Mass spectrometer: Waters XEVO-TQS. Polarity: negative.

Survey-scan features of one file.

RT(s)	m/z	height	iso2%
42	254.798	2.5e7	-
42	254.862	2.5e7	-
42	255.310	2.4e7	-
42	254.734	2.0e7	-
42	254.670	1.7e7	-
42	255.566	1.3e7	-
42	254.606	8.1e6	-
42	256.014	5.3e6	-
42	256.078	5.3e6	-
42	255.950	5.2e6	-
42	283.734	5.0e6	-
42	255.886	5.0e6	-
42	256.270	4.1e6	-
42	254.542	4.1e6	-
42	159.024	3.0e6	-
42	134.951	2.8e6	-
42	158.768	2.7e6	-
42	311.005	2.6e6	-
42	498.375	2.2e6	-
42	310.941	2.2e6	-
42	311.198	2.2e6	-
42	146.475	2.2e6	-
42	226.950	2.0e6	-
45	479.491	2.0e6	-
45	120.866	1.8e6	-
47	61.707	5.3e6	-
47	151.917	2.9e6	-
47	265.169	1.6e6	-
50	172.532	2.6e6	-
50	172.468	2.3e6	-
50	114.464	2.0e6	-
50	266.705	1.9e6	-
53	232.903	1.9e6	-
53	136.744	1.7e6	-
53	137.832	1.6e6	-
55	170.932	2.1e6	-
55	173.108	1.8e6	-
55	89.302	1.7e6	-
58	172.276	3.7e6	-
58	159.216	1.7e6	-
61	121.122	2.1e6	-
61	151.597	1.9e6	-
61	200.958	1.6e6	-
63	89.110	2.8e6	-
63	158.896	2.7e6	-
63	121.058	2.1e6	-
63	128.037	1.7e6	-
63	157.103	1.7e6	-
69	171.060	2.4e6	-
69	146.667	2.1e6	-
69	256.462	1.9e6	-
69	169.075	1.8e6	-
71	146.795	2.8e6	-
71	171.380	2.6e6	-
71	498.695	2.5e6	-
71	171.124	2.3e6	-
71	89.046	1.7e6	-
74	178.422	6.1e6	-
74	168.947	2.6e6	-
74	267.346	1.8e6	-
74	156.975	1.8e6	-
76	61.451	3.7e6	-
76	478.787	2.0e6	-
76	159.152	1.8e6	-
76	151.533	1.6e6	-
76	268.754	1.6e6	-
79	499.207	1.6e6	-
82	62.219	6.2e6	-
84	61.515	5.3e6	-
84	478.851	2.2e6	-
84	479.363	2.1e6	-
84	135.591	1.7e6	-
87	227.270	2.3e6	-
87	170.996	2.2e6	-
87	498.887	2.2e6	-
87	479.427	1.8e6	-
90	147.244	1.9e6	-
90	267.282	1.9e6	-
92	157.103	2.5e6	-
92	498.247	1.9e6	-
92	123.747	1.6e6	-
95	451.326	3.5e6	-
95	227.334	1.9e6	-
95	136.104	1.6e6	-
98	93.272	2.3e6	-
98	118.817	1.7e6	-
98	136.680	1.6e6	-
100	268.882	2.6e6	-
100	451.710	1.6e6	-
103	165.298	2.7e6	-
103	151.725	2.2e6	-
103	123.875	2.2e6	-
103	267.089	1.8e6	-
103	88.854	1.7e6	-
105	451.582	3.0e6	-
105	498.951	2.8e6	-
105	146.667	2.4e6	-
105	267.154	2.2e6	-
105	157.167	2.0e6	-
105	265.041	1.9e6	-
